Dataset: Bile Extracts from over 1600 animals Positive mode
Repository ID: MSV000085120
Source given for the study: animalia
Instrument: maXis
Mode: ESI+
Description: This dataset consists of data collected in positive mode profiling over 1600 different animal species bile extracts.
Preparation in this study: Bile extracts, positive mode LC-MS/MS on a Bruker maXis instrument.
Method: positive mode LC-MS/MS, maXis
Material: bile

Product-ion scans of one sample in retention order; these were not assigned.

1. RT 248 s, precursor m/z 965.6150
482.291 | 4%
466.307 | 14%
465.285 | 30%
464.281 | 100%
448.306 | 9%
431.297 | 7%
430.292 | 23%
413.287 | 7%
412.283 | 24%
339.265 | 6%
337.254 | 8%

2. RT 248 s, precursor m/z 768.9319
522.284 | 6%
502.232 | 9%
466.284 | 10%
465.283 | 22%
464.281 | 100%
339.271 | 6%
208.064 | 4%
201.165 | 5%

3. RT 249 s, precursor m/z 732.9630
482.290 | 5%
466.284 | 10%
465.284 | 28%
464.282 | 100%
431.297 | 5%
430.292 | 11%
412.281 | 8%
339.267 | 6%

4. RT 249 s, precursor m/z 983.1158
965.621 | 4%
500.305 | 7%
483.298 | 5%
482.294 | 19%
466.286 | 11%
465.286 | 29%
464.281 | 100%
430.292 | 8%
412.287 | 4%

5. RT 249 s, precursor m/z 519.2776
504.265 | 12%
503.237 | 19%
502.229 | 51%
487.265 | 12%
486.265 | 100%
466.284 | 8%
465.286 | 28%
464.281 | 84%
382.201 | 5%
361.245 | 7%
340.253 | 6%
339.270 | 16%
321.258 | 9%
314.145 | 5%
302.144 | 5%
229.156 | 6%
215.180 | 11%
208.065 | 15%
201.164 | 11%
189.169 | 5%
177.128 | 5%
176.151 | 5%
175.149 | 8%
163.150 | 6%
161.135 | 5%
148.003 | 98%
135.117 | 6%
126.022 | 13%

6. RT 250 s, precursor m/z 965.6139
482.286 | 5%
467.317 | 6%
466.306 | 14%
465.283 | 31%
464.281 | 100%
449.308 | 6%
448.302 | 13%
431.298 | 9%
430.293 | 37%
413.286 | 18%
412.283 | 48%
339.266 | 8%
337.250 | 11%
208.062 | 6%
158.082 | 9%

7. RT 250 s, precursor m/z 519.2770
504.270 | 12%
504.237 | 9%
503.240 | 16%
502.230 | 53%
487.268 | 8%
486.262 | 100%
466.271 | 6%
465.287 | 17%
464.282 | 69%
361.249 | 6%
340.277 | 4%
339.267 | 20%
314.137 | 5%
302.141 | 5%
215.176 | 10%
208.064 | 12%
201.164 | 21%
199.147 | 5%
177.131 | 4%
175.147 | 13%
163.148 | 5%
161.129 | 5%
148.002 | 86%
147.119 | 5%
126.020 | 11%

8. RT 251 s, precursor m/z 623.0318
623.032 | 100%
559.021 | 4%
558.017 | 34%
541.008 | 12%
540.006 | 98%
478.990 | 5%
477.988 | 38%
475.994 | 21%
457.984 | 6%
455.988 | 20%
416.959 | 4%
415.971 | 13%
413.974 | 15%
395.966 | 5%
393.969 | 26%
373.964 | 5%
353.955 | 5%
351.960 | 9%
333.949 | 4%
331.953 | 11%
329.956 | 4%
291.938 | 4%
290.926 | 4%
289.945 | 7%
287.947 | 4%
269.937 | 5%

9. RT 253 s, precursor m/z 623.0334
623.032 | 97%
558.018 | 36%
541.011 | 12%
540.006 | 100%
478.986 | 5%
477.989 | 39%
475.993 | 26%
457.980 | 7%
455.987 | 19%
415.975 | 13%
413.978 | 16%
395.966 | 4%
393.970 | 25%
353.957 | 6%
351.960 | 10%
331.952 | 13%
329.958 | 4%
291.939 | 4%
290.927 | 6%
289.942 | 8%
287.946 | 5%
269.935 | 4%

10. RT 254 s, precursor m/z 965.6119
482.294 | 6%
466.288 | 8%
465.287 | 31%
464.282 | 100%
448.290 | 6%
447.290 | 26%
446.287 | 78%
430.293 | 11%
429.284 | 9%
428.280 | 22%
412.285 | 7%
411.272 | 8%
410.266 | 17%
371.259 | 4%
353.244 | 8%
339.271 | 6%
336.241 | 9%
335.236 | 38%
158.081 | 4%

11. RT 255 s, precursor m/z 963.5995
482.285 | 4%
466.282 | 6%
465.284 | 21%
464.282 | 100%
448.302 | 10%
447.291 | 12%
446.288 | 49%
430.296 | 15%
429.285 | 5%
428.278 | 15%
413.292 | 5%
412.282 | 13%
410.268 | 12%
353.246 | 5%
339.268 | 5%
337.249 | 4%
335.236 | 14%

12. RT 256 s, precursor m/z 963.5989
466.303 | 4%
465.287 | 15%
464.287 | 62%
448.299 | 8%
447.294 | 28%
446.288 | 100%
430.294 | 10%
429.278 | 10%
428.277 | 29%
412.281 | 10%
411.272 | 10%
410.268 | 29%
371.259 | 5%
353.242 | 6%
336.240 | 9%
335.235 | 34%
158.082 | 4%

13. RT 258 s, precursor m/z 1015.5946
520.270 | 12%
517.301 | 8%
516.298 | 30%
499.290 | 6%
498.288 | 19%
482.278 | 6%
481.279 | 19%
480.275 | 61%
464.268 | 11%
463.269 | 30%
462.266 | 100%
337.251 | 8%

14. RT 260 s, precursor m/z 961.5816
499.289 | 7%
498.286 | 25%
482.278 | 9%
481.280 | 29%
480.276 | 100%
464.282 | 12%
462.266 | 12%
447.293 | 4%
446.289 | 14%
355.262 | 7%
337.252 | 6%
126.021 | 13%

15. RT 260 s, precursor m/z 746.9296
499.290 | 10%
498.288 | 29%
482.278 | 9%
481.280 | 30%
480.276 | 100%
464.281 | 13%
462.265 | 10%
355.262 | 8%
337.252 | 6%
126.021 | 12%

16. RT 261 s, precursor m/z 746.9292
499.290 | 9%
498.286 | 29%
482.279 | 10%
481.279 | 32%
480.276 | 100%
464.281 | 12%
462.266 | 11%
355.262 | 9%
337.252 | 6%
126.021 | 14%

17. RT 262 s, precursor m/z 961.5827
499.290 | 7%
498.288 | 20%
482.277 | 10%
481.280 | 31%
480.276 | 100%
464.288 | 12%
462.266 | 13%
447.291 | 5%
446.288 | 19%
428.275 | 6%
355.265 | 11%
337.251 | 10%
126.022 | 16%

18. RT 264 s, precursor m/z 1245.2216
1017.554 | 4%
999.591 | 6%
998.579 | 15%
997.582 | 37%
996.576 | 47%
996.431 | 4%
995.570 | 79%
995.406 | 5%
521.266 | 5%
520.272 | 16%
500.288 | 12%
499.291 | 29%
498.290 | 100%
482.282 | 6%
481.286 | 17%
480.278 | 60%
465.282 | 4%
464.284 | 11%

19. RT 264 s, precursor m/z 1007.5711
997.579 | 10%
996.570 | 11%
995.573 | 15%
522.272 | 11%
521.272 | 35%
520.270 | 100%
518.254 | 4%
516.296 | 8%
500.292 | 7%
499.285 | 17%
498.287 | 63%
482.283 | 7%
481.278 | 20%
480.277 | 72%
465.282 | 4%
464.282 | 14%
462.272 | 8%

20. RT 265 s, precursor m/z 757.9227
522.280 | 8%
521.275 | 25%
520.271 | 100%
502.259 | 5%
499.282 | 5%
498.289 | 19%
482.274 | 7%
481.274 | 24%
480.276 | 73%
465.291 | 4%
464.282 | 14%
463.277 | 5%
462.260 | 10%
355.258 | 4%
353.229 | 6%
337.251 | 5%
148.002 | 15%
126.021 | 9%

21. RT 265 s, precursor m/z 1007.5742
997.580 | 7%
996.578 | 9%
995.565 | 8%
542.257 | 6%
522.276 | 12%
521.273 | 30%
520.267 | 100%
516.297 | 9%
500.277 | 7%
499.293 | 16%
498.285 | 56%
496.281 | 4%
482.286 | 7%
481.278 | 20%
480.275 | 58%
465.283 | 7%
464.276 | 15%
462.273 | 13%

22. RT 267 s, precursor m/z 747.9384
520.272 | 11%
499.290 | 9%
498.288 | 27%
482.280 | 8%
481.271 | 16%
480.276 | 100%
480.179 | 5%
466.295 | 5%
465.275 | 14%
464.282 | 38%
462.260 | 9%
421.221 | 7%
355.263 | 10%
339.273 | 6%
337.252 | 8%
126.020 | 21%

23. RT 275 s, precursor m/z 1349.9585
902.650 | 5%
901.644 | 19%
900.641 | 58%
899.636 | 100%
451.323 | 13%
450.320 | 45%
433.313 | 17%
432.309 | 59%
415.302 | 20%
414.299 | 65%

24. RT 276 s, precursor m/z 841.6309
450.321 | 5%
432.309 | 10%
416.304 | 4%
415.302 | 27%
414.298 | 100%
392.315 | 5%
356.293 | 10%
340.270 | 4%
339.267 | 16%
321.256 | 6%
201.163 | 5%

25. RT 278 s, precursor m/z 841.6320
450.318 | 6%
432.309 | 10%
415.302 | 28%
414.299 | 100%
412.281 | 4%
393.223 | 6%
356.293 | 18%
340.272 | 6%
339.270 | 20%
321.257 | 8%
252.163 | 4%
201.165 | 5%
161.133 | 6%
158.078 | 5%
149.134 | 4%

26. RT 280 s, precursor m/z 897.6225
450.320 | 7%
449.309 | 10%
448.305 | 34%
432.307 | 12%
431.299 | 32%
430.293 | 100%
415.304 | 25%
414.298 | 96%
413.287 | 27%
412.283 | 84%
356.265 | 4%
355.263 | 20%
339.269 | 15%
338.254 | 9%
337.253 | 31%
321.255 | 4%
319.240 | 6%
201.163 | 5%
158.080 | 7%

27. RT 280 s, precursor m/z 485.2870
485.286 | 48%
465.284 | 26%
464.282 | 88%
340.271 | 27%
339.268 | 69%
321.257 | 32%
229.156 | 19%
215.179 | 56%
213.162 | 24%
211.149 | 19%
208.064 | 77%
202.166 | 26%
201.164 | 90%
189.163 | 23%
189.125 | 20%
177.127 | 46%
175.148 | 38%
161.132 | 55%
159.116 | 26%
149.132 | 37%
147.116 | 34%
145.102 | 25%
135.114 | 31%
133.100 | 29%
126.021 | 100%
121.099 | 22%
119.085 | 19%
107.085 | 22%

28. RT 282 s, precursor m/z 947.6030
482.292 | 12%
466.282 | 7%
465.285 | 28%
464.282 | 100%
462.267 | 4%
430.293 | 6%
415.298 | 6%
414.298 | 26%
412.285 | 5%
339.266 | 6%
201.163 | 4%

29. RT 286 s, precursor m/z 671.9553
449.307 | 13%
448.303 | 42%
432.300 | 5%
431.296 | 30%
430.293 | 100%
413.286 | 5%
412.282 | 18%
356.264 | 7%
355.262 | 25%
338.255 | 6%
337.251 | 24%
319.241 | 6%

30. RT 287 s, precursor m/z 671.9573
471.289 | 4%
470.286 | 11%
449.307 | 8%
448.306 | 31%
432.301 | 7%
431.298 | 30%
430.294 | 100%
414.298 | 14%
413.289 | 5%
412.283 | 16%
356.266 | 6%
355.263 | 29%
339.261 | 4%
338.255 | 10%
337.251 | 27%
319.236 | 7%

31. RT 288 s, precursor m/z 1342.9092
897.628 | 6%
896.605 | 13%
895.611 | 24%
487.300 | 8%
471.294 | 13%
470.289 | 26%
450.314 | 9%
449.302 | 24%
448.307 | 100%
432.310 | 10%
431.303 | 12%
430.294 | 41%
414.292 | 5%

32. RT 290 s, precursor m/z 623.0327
623.032 | 98%
559.024 | 4%
558.017 | 36%
541.010 | 14%
540.005 | 100%
478.988 | 6%
477.989 | 46%
475.993 | 24%
457.984 | 6%
455.987 | 17%
415.972 | 14%
413.976 | 18%
393.969 | 24%
373.967 | 5%
352.942 | 4%
351.960 | 9%
333.942 | 4%
331.955 | 13%
290.922 | 5%
289.941 | 5%
287.950 | 4%

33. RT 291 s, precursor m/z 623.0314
623.033 | 95%
559.027 | 5%
558.018 | 34%
541.013 | 12%
540.006 | 100%
477.986 | 41%
475.993 | 25%
457.985 | 5%
455.985 | 18%
415.972 | 17%
413.977 | 13%
393.971 | 21%
351.960 | 11%
331.953 | 14%
329.961 | 5%
291.935 | 6%
290.922 | 5%
289.943 | 8%
287.948 | 5%
269.937 | 5%

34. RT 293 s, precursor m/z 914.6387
471.290 | 21%
471.225 | 5%
470.285 | 93%
470.187 | 4%
469.284 | 13%
468.271 | 29%
449.312 | 19%
448.304 | 65%
448.240 | 9%
447.285 | 9%
446.291 | 19%
432.307 | 15%
431.311 | 46%
430.292 | 100%
429.296 | 5%
415.300 | 11%
414.300 | 45%
413.302 | 52%
412.289 | 19%
395.292 | 12%
356.265 | 6%
355.256 | 17%
339.272 | 5%
338.261 | 4%
337.253 | 20%
319.237 | 4%
264.162 | 5%
159.118 | 6%

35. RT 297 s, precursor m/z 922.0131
922.016 | 100%
790.028 | 3%
782.732 | 3%
677.959 | 3%
546.273 | 3%
544.240 | 6%
503.284 | 3%
492.275 | 4%
478.260 | 3%
472.293 | 13%
472.216 | 4%
471.297 | 26%
471.261 | 13%
471.212 | 3%
470.287 | 47%
470.226 | 8%
466.989 | 3%
464.285 | 4%
456.286 | 3%
431.305 | 5%
430.299 | 4%
413.283 | 3%
412.278 | 4%
354.182 | 3%
285.265 | 3%
149.134 | 3%
145.060 | 4%

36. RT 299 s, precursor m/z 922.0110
922.013 | 100%
860.827 | 3%
790.967 | 4%
789.989 | 4%
789.921 | 4%
544.274 | 3%
517.338 | 3%
504.268 | 6%
490.328 | 4%
487.280 | 5%
473.283 | 4%
472.296 | 13%
472.237 | 3%
471.295 | 31%
471.209 | 5%
470.288 | 69%
468.264 | 3%
459.301 | 3%
431.288 | 4%
430.282 | 3%
417.256 | 4%
413.311 | 5%
372.366 | 4%
338.237 | 3%
189.166 | 4%

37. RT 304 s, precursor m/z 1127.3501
434.333 | 13%
433.329 | 41%
417.326 | 5%
416.322 | 29%
415.319 | 100%
397.307 | 6%

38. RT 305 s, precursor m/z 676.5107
417.326 | 5%
416.322 | 31%
415.319 | 100%
397.310 | 11%
305.212 | 4%
257.225 | 4%
243.211 | 5%
215.178 | 5%

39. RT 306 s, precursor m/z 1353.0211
473.326 | 4%
450.321 | 8%
449.314 | 5%
448.304 | 7%
434.328 | 11%
433.330 | 37%
417.331 | 5%
416.322 | 32%
415.321 | 100%
414.300 | 7%
397.307 | 11%

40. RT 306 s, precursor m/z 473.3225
473.317 | 100%
471.284 | 42%
470.285 | 95%
470.185 | 5%
456.332 | 7%
455.318 | 14%
455.261 | 6%
454.296 | 5%
453.248 | 4%
415.258 | 6%
396.262 | 8%
395.247 | 12%
394.266 | 5%
255.209 | 5%
235.152 | 4%
189.163 | 4%
187.146 | 5%
175.149 | 7%
161.128 | 4%
159.111 | 4%
145.095 | 5%
107.088 | 6%

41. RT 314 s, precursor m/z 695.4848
507.293 | 11%
490.315 | 5%
489.292 | 15%
474.330 | 10%
473.324 | 32%
471.306 | 8%
471.275 | 12%
453.266 | 4%
437.313 | 4%
433.342 | 5%
431.306 | 6%
417.327 | 4%
416.328 | 20%
415.322 | 100%
413.301 | 5%
265.185 | 7%
257.233 | 6%
225.141 | 7%
215.183 | 7%
161.129 | 7%

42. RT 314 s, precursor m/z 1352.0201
450.312 | 5%
434.338 | 5%
433.329 | 33%
430.306 | 4%
416.324 | 37%
415.320 | 100%
414.306 | 5%

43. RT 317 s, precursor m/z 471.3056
471.305 | 100%
456.324 | 2%
455.310 | 3%
451.262 | 2%
415.322 | 4%
413.283 | 2%
395.258 | 2%
373.283 | 2%
363.179 | 2%
356.184 | 1%
271.198 | 2%
257.219 | 3%
257.188 | 2%
243.215 | 2%
243.193 | 2%
229.204 | 2%
201.169 | 2%
185.067 | 2%
184.074 | 3%
161.126 | 2%
161.094 | 2%
159.117 | 2%
149.121 | 2%
147.099 | 2%
135.117 | 2%
134.110 | 1%
133.096 | 1%
109.098 | 1%

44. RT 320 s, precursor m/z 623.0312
623.032 | 82%
559.024 | 5%
558.016 | 35%
541.008 | 12%
540.006 | 100%
478.986 | 5%
477.990 | 39%
475.992 | 20%
457.984 | 7%
455.992 | 21%
416.959 | 5%
415.969 | 14%
413.981 | 12%
395.965 | 5%
393.969 | 19%
373.961 | 4%
353.958 | 5%
351.958 | 11%
331.953 | 11%
329.958 | 5%
290.927 | 4%
289.944 | 7%
125.989 | 4%

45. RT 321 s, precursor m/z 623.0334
623.032 | 100%
558.014 | 32%
541.010 | 14%
540.006 | 97%
478.989 | 4%
477.991 | 39%
476.995 | 4%
475.991 | 24%
457.987 | 5%
455.987 | 16%
415.966 | 13%
413.970 | 12%
395.967 | 6%
393.968 | 22%
373.966 | 6%
354.939 | 4%
353.957 | 5%
351.957 | 10%
333.946 | 5%
331.955 | 11%
329.953 | 5%
311.951 | 4%
291.937 | 4%
290.925 | 5%
289.943 | 7%
274.925 | 4%
269.936 | 4%
204.975 | 4%

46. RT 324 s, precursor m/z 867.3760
455.167 | 9%
454.171 | 20%
453.165 | 100%
453.093 | 7%
437.194 | 12%

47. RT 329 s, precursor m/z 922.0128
922.022 | 100%
546.281 | 3%
545.289 | 3%
544.265 | 4%
473.317 | 5%
472.315 | 3%
471.293 | 14%
470.289 | 9%
437.196 | 8%
302.139 | 4%
301.129 | 5%
136.069 | 3%

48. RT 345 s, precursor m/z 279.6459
254.997 | 5%
246.993 | 7%
240.098 | 13%
236.985 | 5%
228.978 | 16%
216.980 | 19%
198.969 | 8%
192.966 | 5%
190.963 | 7%
185.071 | 7%
184.072 | 100%
181.025 | 5%
167.021 | 8%
149.007 | 15%
131.001 | 11%
124.999 | 18%
104.106 | 28%

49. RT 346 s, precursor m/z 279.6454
246.977 | 7%
244.032 | 10%
240.092 | 14%
234.134 | 6%
233.139 | 6%
228.981 | 24%
224.108 | 5%
221.084 | 8%
216.976 | 29%
204.072 | 21%
203.069 | 46%
203.023 | 6%
198.969 | 6%
192.957 | 12%
190.957 | 14%
186.054 | 9%
185.061 | 25%
184.073 | 100%
169.044 | 5%
167.018 | 10%
149.012 | 10%
142.075 | 6%
136.935 | 6%
130.998 | 6%
124.997 | 6%
112.989 | 25%
104.105 | 16%
95.078 | 6%

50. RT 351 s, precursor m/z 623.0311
623.033 | 96%
559.018 | 5%
558.018 | 34%
541.008 | 12%
540.005 | 100%
478.980 | 5%
477.991 | 45%
476.991 | 5%
475.995 | 24%
457.983 | 7%
455.988 | 22%
415.970 | 14%
413.976 | 18%
395.966 | 6%
393.971 | 29%
373.963 | 5%
353.954 | 5%
352.952 | 5%
351.959 | 11%
333.946 | 5%
331.954 | 16%
292.925 | 5%
291.937 | 5%
290.924 | 5%
289.945 | 8%
287.945 | 7%
269.934 | 5%
245.937 | 5%

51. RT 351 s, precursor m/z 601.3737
545.266 | 6%
544.268 | 7%
484.251 | 6%
483.364 | 6%
483.255 | 8%
385.307 | 5%
326.879 | 6%
275.145 | 5%
233.225 | 6%
218.040 | 8%
217.033 | 42%
199.153 | 7%
199.022 | 100%
181.013 | 10%
163.000 | 17%
149.129 | 6%
133.092 | 9%
123.115 | 7%
